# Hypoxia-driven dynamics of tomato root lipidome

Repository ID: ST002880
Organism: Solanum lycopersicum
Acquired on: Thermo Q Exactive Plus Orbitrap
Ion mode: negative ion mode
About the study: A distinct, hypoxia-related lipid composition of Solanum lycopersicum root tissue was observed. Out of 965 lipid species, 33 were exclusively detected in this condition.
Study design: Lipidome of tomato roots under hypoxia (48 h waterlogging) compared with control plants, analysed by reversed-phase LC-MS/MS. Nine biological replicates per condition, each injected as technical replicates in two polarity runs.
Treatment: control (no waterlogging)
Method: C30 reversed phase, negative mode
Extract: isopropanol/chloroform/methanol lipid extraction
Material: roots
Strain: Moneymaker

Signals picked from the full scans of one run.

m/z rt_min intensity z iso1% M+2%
697.6512 27.45 6.4e5 1 47 13
113.0227 27.47 2.9e5 - - -
955.7616 27.50 5.7e5 1 72 24
172.8293 27.50 1.3e5 - - -
929.7464 27.53 2.1e5 - - -
250.8472 27.53 7.9e4 - - -
239.0599 27.55 1.6e5 - - -
313.0789 27.55 1.1e5 - - -
165.0401 27.55 7.4e4 - - -
943.7616 27.58 5.2e5 1 57 21
113.0228 27.61 2.7e5 - - -
397.8892 27.64 6.8e4 - - -
643.1788 27.64 5.9e4 - - -
955.7615 27.69 4.8e5 1 60 -
246.8525 27.69 1.2e5 - - -
116.9196 27.74 4.2e5 - - -
112.9801 27.74 2.6e5 - - -
711.6668 27.74 2.2e5 1 55 -
113.0229 27.83 3.0e5 - - -
943.7615 27.85 5.4e5 1 56 24
957.7773 27.91 3.4e5 1 53 -
112.9456 27.91 2.2e5 - - -
112.9977 27.91 8.5e4 - - -
112.9803 27.93 2.7e5 - - -
969.7772 27.99 5.4e5 1 59 -
241.8565 27.99 1.5e5 - - -
248.8495 27.99 1.5e5 - - -
725.6826 28.02 3.7e5 1 60 -
112.9462 28.02 2.2e5 - - -
113.0232 28.04 3.2e5 - - -
112.9805 28.10 2.7e5 - - -
248.9740 28.10 6.0e4 - - -
983.7928 28.12 2.0e5 1 76 -
319.8730 28.15 1.9e5 - - -
321.8700 28.15 6.4e4 - - -
971.7925 28.18 6.7e5 1 61 -
113.0237 28.23 2.5e5 - - -
112.9975 28.23 6.6e4 - - -
116.9196 28.26 4.3e5 - - -
739.6983 28.26 2.5e5 1 49 -
194.8776 28.26 9.2e4 - - -
170.8324 28.37 2.7e5 - - -
112.9803 28.37 2.4e5 - - -
997.8082 28.37 1.3e5 1 58 -
293.0494 28.37 1.1e5 - - -
985.8089 28.45 1.3e5 1 72 -
753.7139 28.48 2.9e5 1 55 18
112.9803 28.53 2.6e5 - - -
162.8875 28.56 5.9e4 - - -
280.8985 28.58 2.2e5 1 15 -
144.0267 28.58 1.6e5 - - -
196.8784 28.58 1.4e5 - - -
314.0974 28.58 1.2e5 - - -
248.9469 28.58 7.4e4 - - -
355.0739 28.58 6.8e4 - - -
154.9727 28.61 5.4e5 - - -
195.0245 28.61 4.9e5 - - -
320.0601 28.61 1.1e5 - - -
146.9222 28.61 1.0e5 - - -
286.0272 28.61 7.7e4 - - -
129.9746 28.61 7.2e4 - - -
649.6510 28.61 6.2e4 - - -
164.8882 28.64 7.9e4 - - -
433.3690 28.64 6.2e4 - - -
767.7293 28.69 1.5e5 1 58 -
255.8763 28.72 8.3e4 - - -
176.9125 28.77 1.1e5 - - -
183.0656 28.77 6.8e4 - - -
192.8780 28.77 6.7e4 - - -
284.8673 28.83 3.7e5 - - -
294.9505 28.83 1.5e5 - - -
287.8663 28.85 3.5e5 - - -
112.9454 28.88 2.4e5 - - -
288.8651 28.91 3.7e5 - - -
258.8758 28.91 1.2e5 - - -
250.9647 28.94 9.5e4 - - -
112.9976 28.96 7.2e4 - - -
289.8665 28.99 2.1e5 - - -
170.9434 29.02 1.7e5 - - -
252.8772 29.02 8.0e4 - - -
677.6820 29.02 7.1e4 - - -
127.0364 29.02 7.1e4 - - -
119.9457 29.02 6.3e4 - - -
100.9246 29.04 1.4e5 - - -
112.9804 29.07 2.4e5 - - -
256.8751 29.07 7.7e4 - - -
521.4368 29.07 6.3e4 - - -
286.8656 29.10 2.2e5 - - -
795.7607 29.10 1.5e5 - - -
146.9224 29.10 7.7e4 - - -
249.9639 29.12 5.5e5 - - -
113.0240 29.15 2.0e5 - - -
146.9649 29.15 1.5e5 - - -
248.9739 29.15 7.1e4 - - -
272.0197 29.15 6.4e4 - - -
292.8681 29.18 2.2e5 - - -
290.8659 29.21 5.5e5 - - -
113.0230 29.26 3.0e5 - - -
212.8453 29.26 1.3e5 - - -
216.8482 29.29 1.3e5 - - -
174.8602 29.31 1.9e5 - - -
112.9976 29.34 7.2e4 - - -
113.0241 29.42 1.7e5 - - -
146.9225 29.45 5.9e4 - - -
206.8503 29.48 6.0e5 - - -
180.8588 29.48 3.0e5 - - -
180.8551 29.48 6.6e4 - - -
214.8512 29.53 3.9e5 - - -
176.8583 29.56 1.4e5 - - -
214.8461 29.58 3.1e5 - - -
179.8561 29.61 6.1e4 - - -
208.8483 29.64 4.5e5 - - -
145.0496 29.64 3.7e5 - - -
193.8543 29.69 5.9e4 - - -
257.8191 29.72 1.2e5 - - -
255.8223 29.72 9.8e4 - - -
211.8458 29.72 9.8e4 - - -
137.0233 29.75 2.3e5 - - -
209.8494 29.77 6.0e5 - - -
182.8608 29.77 1.3e5 - - -
179.8596 29.77 1.2e5 - - -
495.4788 29.77 1.0e5 - - -
325.1847 29.77 7.9e4 - - -
210.8485 29.80 6.5e5 - - -
212.8453 29.80 1.2e5 - - -
213.8467 29.80 1.2e5 - - -
177.8592 29.83 2.2e5 - - -
311.1690 29.85 7.7e4 - - -
112.9448 29.88 2.1e5 - - -
439.4160 29.88 1.0e5 - - -
196.8540 29.88 8.2e4 - - -
111.0075 29.88 7.8e4 - - -
519.1726 29.88 6.6e4 - - -
211.8503 29.91 2.8e5 - - -
176.9125 29.91 2.6e5 - - -
467.4473 29.91 1.2e5 - - -
537.5256 29.91 6.8e4 1 51 -
182.8561 29.94 1.0e5 - - -
113.0229 29.96 2.9e5 - - -
397.3691 29.96 7.4e4 - - -
593.5884 29.96 5.9e4 - - -
112.9806 29.99 2.5e5 - - -
178.8583 29.99 2.1e5 - - -
416.2278 30.02 2.5e5 - - -
509.4942 30.02 9.0e4 - - -
112.9976 30.02 7.9e4 - - -
523.5098 30.07 7.8e4 - - -
233.1656 30.07 7.6e4 - - -
425.4005 30.10 1.0e5 - - -
295.1819 30.10 9.9e4 - - -
369.2429 30.10 7.0e4 - - -
112.9807 30.12 2.2e5 - - -
151.0391 30.12 6.5e4 - - -
481.4630 30.18 1.2e5 - - -
112.9977 30.20 8.6e4 - - -
372.2270 30.34 7.6e4 - - -
397.1633 30.37 9.8e4 - - -
427.2855 30.39 7.3e4 - - -
115.0023 30.39 6.9e4 - - -
100.9322 30.42 6.3e5 - - -
160.8410 30.45 2.2e5 - - -
203.7986 30.45 6.4e4 - - -
100.9322 30.53 5.6e5 - - -
453.4318 30.53 1.1e5 - - -
241.7578 30.53 7.0e4 - - -
181.8368 30.55 6.0e5 - - -
193.8150 30.55 3.6e5 - - -
113.0239 30.55 2.2e5 - - -
422.1858 30.55 7.3e4 - - -
459.2910 30.55 7.1e4 - - -
112.9801 30.58 2.6e5 - - -
395.1664 30.58 1.4e5 - - -
359.1900 30.61 3.3e5 - - -
112.9810 30.61 2.5e5 - - -
565.5569 30.61 6.5e4 - - -
112.9458 30.64 2.4e5 - - -
128.0341 30.64 7.8e4 - - -
138.0185 30.66 4.6e5 - - -
165.0184 30.66 1.2e5 - - -
225.0613 30.66 6.0e4 - - -
158.8922 30.66 6.0e4 - - -
176.9125 30.72 1.9e5 - - -
595.8617 30.74 6.2e4 - - -
183.8339 30.80 2.1e5 - - -
257.8569 30.80 9.5e4 - - -
164.8352 30.80 7.3e4 - - -
162.8381 30.82 2.2e5 - - -
112.9972 30.82 8.8e4 - - -
100.9322 30.85 6.0e5 - - -
300.9195 30.85 9.6e4 - - -
113.0231 30.90 3.5e5 - - -
179.8397 30.93 6.0e5 - - -
145.0397 30.93 5.9e4 - - -
124.9901 30.96 1.5e5 - - -
360.1935 30.99 8.9e4 - - -
294.1796 30.99 7.6e4 - - -
112.9721 30.99 6.1e4 - - -
259.8539 30.99 6.0e4 - - -
100.9322 31.01 6.3e5 - - -
384.2630 31.01 3.6e5 1 17 -
